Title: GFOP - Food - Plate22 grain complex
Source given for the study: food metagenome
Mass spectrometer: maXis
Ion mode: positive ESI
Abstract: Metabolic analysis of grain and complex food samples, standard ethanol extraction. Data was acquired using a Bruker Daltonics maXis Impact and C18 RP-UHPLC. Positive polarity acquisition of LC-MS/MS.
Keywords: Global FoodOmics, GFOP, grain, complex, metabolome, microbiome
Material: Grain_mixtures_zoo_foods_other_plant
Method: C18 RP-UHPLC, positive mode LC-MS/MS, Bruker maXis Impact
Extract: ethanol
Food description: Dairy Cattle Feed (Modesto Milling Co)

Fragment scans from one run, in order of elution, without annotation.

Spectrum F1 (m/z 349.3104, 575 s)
MZ: 85.0994 111.0433 123.0435 349.3105
int: 64 288 32 1000

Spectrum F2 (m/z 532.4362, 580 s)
MZ: 116.0701 117.0726 137.0586 138.0655 145.0295 177.0161 177.0547 178.0582 417.3319 417.3746 418.3769
int: 418 74 1000 129 190 52 799 103 62 466 73

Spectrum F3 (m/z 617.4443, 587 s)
MZ: 125.9927 145.0280 177.0545 178.0570 195.0655 204.9720 245.9404 274.9315 287.9465 289.9426 291.9401 309.9476 329.9588 331.9538 335.2204 349.9696 351.9589 352.9403 353.9569 371.9689 373.9611 391.9757 393.9708 395.9642 411.9760 413.9756 415.9726 455.9862 457.9781 475.9944 477.9885 478.9738 494.0040 540.0063 558.0140 615.4621
int: 33 138 1000 84 46 30 24 27 27 58 25 26 28 86 107 25 81 24 36 26 27 28 168 29 24 109 83 134 41 149 259 24 31 754 268 172

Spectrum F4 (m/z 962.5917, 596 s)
MZ: 177.0530 245.2202 261.2230 263.2353 264.2379 337.2715 338.2771 339.2839 681.3495 682.3437 683.3588 684.3540 736.5258 799.5360 962.5919
int: 13 14 24 22 13 14 15 13 57 30 69 19 13 22 1000

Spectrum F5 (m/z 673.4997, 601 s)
MZ: 357.1996 393.2587 671.4868 673.4968
int: 48 57 1000 617

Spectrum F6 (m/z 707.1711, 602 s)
MZ: 135.1163 184.0700 223.0627 224.0644 225.0429 281.0506 285.0067 299.0618 300.0632 301.0604 355.0712 356.0704 357.0648 358.0603 359.0275 360.0289 361.0270 362.0297 373.0984 431.0842 673.4949 704.6235 705.6094 707.1697
int: 41 51 141 43 113 42 64 166 51 95 125 147 203 38 75 59 132 32 41 65 35 133 59 1000

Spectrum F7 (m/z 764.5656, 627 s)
MZ: 184.0732 482.3113 538.5159 597.4486 762.5496 764.5646
int: 11 11 16 7 7 1000

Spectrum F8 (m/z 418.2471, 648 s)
MZ: 122.0726 123.0820 137.0592 149.0964 150.0673 151.0223 151.0747 152.0803 153.0864 164.0839 165.0898 177.0878 191.1066 192.1116 205.1231 415.3040 416.3674
int: 32 83 33 36 371 27 1000 200 24 22 22 36 228 59 37 24 264

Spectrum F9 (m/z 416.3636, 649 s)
MZ: 121.0663 122.0702 123.0804 124.0858 135.0825 137.0585 138.0700 145.1024 149.0942 150.0671 151.0753 152.0805 153.0841 163.0748 164.0852 165.0890 177.0906 191.1076 192.1111 205.1227 206.1251 416.3652
int: 11 20 46 11 13 14 12 14 15 219 1000 128 20 27 19 11 75 176 29 27 19 319

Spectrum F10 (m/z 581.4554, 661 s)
MZ: 95.0877 123.1152 264.2714 265.2549 282.2789 283.2769 300.2906 301.2142 302.2188 303.2306 304.2381 306.2789 318.3018 546.5259 564.5324 565.5380 579.3522 581.4575
int: 42 49 140 85 280 84 308 1000 268 353 82 45 160 75 304 118 60 43

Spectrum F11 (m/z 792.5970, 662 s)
MZ: 262.2525 792.5968
int: 12 1000

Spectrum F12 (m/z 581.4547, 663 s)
MZ: 264.2672 279.2340 282.2785 300.2876 301.2138 302.2160 303.2291 304.2271 546.5264 564.5261 565.5399 579.3405 581.4603
int: 105 45 131 114 1000 197 318 88 55 127 51 53 46

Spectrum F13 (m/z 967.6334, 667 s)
MZ: 337.2753 341.3029 604.5327 683.3591 967.6328
int: 25 24 27 28 1000

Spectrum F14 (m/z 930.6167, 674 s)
MZ: 87.0439 99.0821 120.9659 164.0055 417.2443 475.2866 533.3034 591.3599 599.5098 621.4887 649.4119 719.4600 720.4673 762.5048 763.5040 764.5156 765.4979 766.5256 794.6251 795.6108 881.5878 907.6124 928.6595 930.6185
int: 27 23 24 114 26 69 24 35 44 64 36 58 41 233 116 31 46 23 66 44 22 28 30 1000

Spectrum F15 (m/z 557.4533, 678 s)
MZ: 303.2278 538.4695 557.4547
int: 59 68 1000

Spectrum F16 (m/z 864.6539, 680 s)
MZ: 490.1425 639.4954 784.4777 794.6205 795.6220 844.4108 858.4099 859.4122 861.4755 862.4786 864.6544
int: 48 56 44 93 50 33 27 25 37 29 1000

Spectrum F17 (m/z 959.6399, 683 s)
MZ: 417.2519 475.2873 533.3306 591.3760 649.4128 707.4612 765.4998 794.5608 823.5482 958.0530 959.6403
int: 32 34 41 26 25 32 24 35 33 24 1000

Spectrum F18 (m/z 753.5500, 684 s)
MZ: 303.2306 583.4627 587.4625 588.4691 753.5471
int: 45 49 99 62 1000

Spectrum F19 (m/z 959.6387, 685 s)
MZ: 87.0457 200.1246 417.2375 533.3295 534.3315 591.3774 592.3699 649.4072 784.4760 794.5548 794.6302 823.5392 939.6260 957.1780 957.6526 959.6393
int: 40 32 50 45 41 34 35 49 38 31 32 40 38 46 47 1000

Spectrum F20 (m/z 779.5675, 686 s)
MZ: 184.0741 323.1971 325.2213 439.2219 613.4775 614.4872 779.5660
int: 79 20 24 25 64 36 1000

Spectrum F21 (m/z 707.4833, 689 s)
MZ: 90.9764 325.2109 639.4969 640.4124 640.4981 641.5040 642.5052
int: 26 18 1000 23 424 106 14

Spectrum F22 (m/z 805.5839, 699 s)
MZ: 521.3094 522.3134 523.3248 524.3319 525.3381 639.4944 640.5010 802.8863 803.2236 803.5568 803.8873 805.5796
int: 73 52 57 30 62 414 164 236 289 189 109 1000

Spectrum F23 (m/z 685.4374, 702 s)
MZ: 685.4352
int: 1000

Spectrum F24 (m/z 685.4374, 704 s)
MZ: 665.4601 685.4366
int: 5 1000

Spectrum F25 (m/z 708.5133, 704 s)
MZ: 363.1748 383.1411 439.2013 440.2119 495.1624 495.2661 496.2718 497.2721 551.3287 552.3314 553.3350 554.3400 581.4551 607.3917 608.3970 609.3969 639.4990 663.4551 664.4592 665.4598 666.4623 705.4675 705.7840 708.5192
int: 19 24 123 22 20 646 220 44 933 360 77 26 17 1000 466 84 38 823 489 109 20 23 16 26

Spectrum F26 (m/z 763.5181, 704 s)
MZ: 59.0626 100.1127 101.0710 102.0743 120.9656 145.9994 164.0084 263.2381 439.2246 457.2306 495.2593 599.5034 600.5100 621.4852 622.4924 623.4859 719.4601 720.4682 763.5070
int: 27 20 1000 40 98 19 220 21 32 13 19 136 69 203 101 16 113 47 70

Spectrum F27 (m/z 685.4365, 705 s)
MZ: 685.4363
int: 1000

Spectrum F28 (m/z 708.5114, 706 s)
MZ: 383.1448 439.2038 440.2029 495.2664 496.2693 497.2737 551.3287 552.2315 552.3323 553.3338 607.3912 608.3961 609.3987 610.4066 663.4537 664.4579 665.4587 666.4625 705.4665 708.5105
int: 15 111 15 700 240 45 869 10 329 68 1000 464 71 15 938 438 86 22 11 25

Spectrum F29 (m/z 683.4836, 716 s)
MZ: 87.0437 90.9766 551.3228 607.3883 615.4969 616.5001 617.5046
int: 11 38 15 23 1000 472 58

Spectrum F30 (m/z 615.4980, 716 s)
MZ: 613.3884 615.4968
int: 29 1000

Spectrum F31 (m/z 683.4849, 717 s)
MZ: 90.9753 223.0550 325.2137 551.3280 607.4020 615.4966 616.4980 617.4990 618.5009
int: 30 17 27 17 18 1000 425 80 19

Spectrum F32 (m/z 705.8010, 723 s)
MZ: 452.2903 475.2961 495.2731 510.3268 551.3242 591.3790 607.3914 641.5134 642.5201 643.5122 663.4639 690.4661 690.7841 691.1353 705.7993
int: 57 66 54 46 88 45 93 1000 392 41 58 46 51 41 639

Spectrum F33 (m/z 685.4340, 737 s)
MZ: 158.9644 685.4356
int: 36 1000

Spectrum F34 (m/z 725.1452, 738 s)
MZ: 452.2870 475.2862 510.3253 533.3346 626.4116 655.5283 685.4360 686.4358 687.4399 709.4716 709.8110 722.5082 725.1483
int: 61 77 63 54 53 77 801 285 68 91 67 50 1000

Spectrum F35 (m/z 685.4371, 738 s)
MZ: 685.4338 685.5731
int: 1000 47

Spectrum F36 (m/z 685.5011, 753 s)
MZ: 90.9765 301.2085 617.3871 617.5128 618.4394 618.5187 619.5142 620.5154
int: 50 20 22 1000 16 439 71 13

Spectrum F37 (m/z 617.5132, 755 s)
MZ: 540.0091 558.0243 617.5156
int: 231 78 1000

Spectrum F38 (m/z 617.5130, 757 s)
MZ: 393.9737 540.0040 558.0090 617.5109
int: 352 1000 464 891

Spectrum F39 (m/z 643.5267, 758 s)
MZ: 283.2633 640.8976 643.5256
int: 53 58 1000
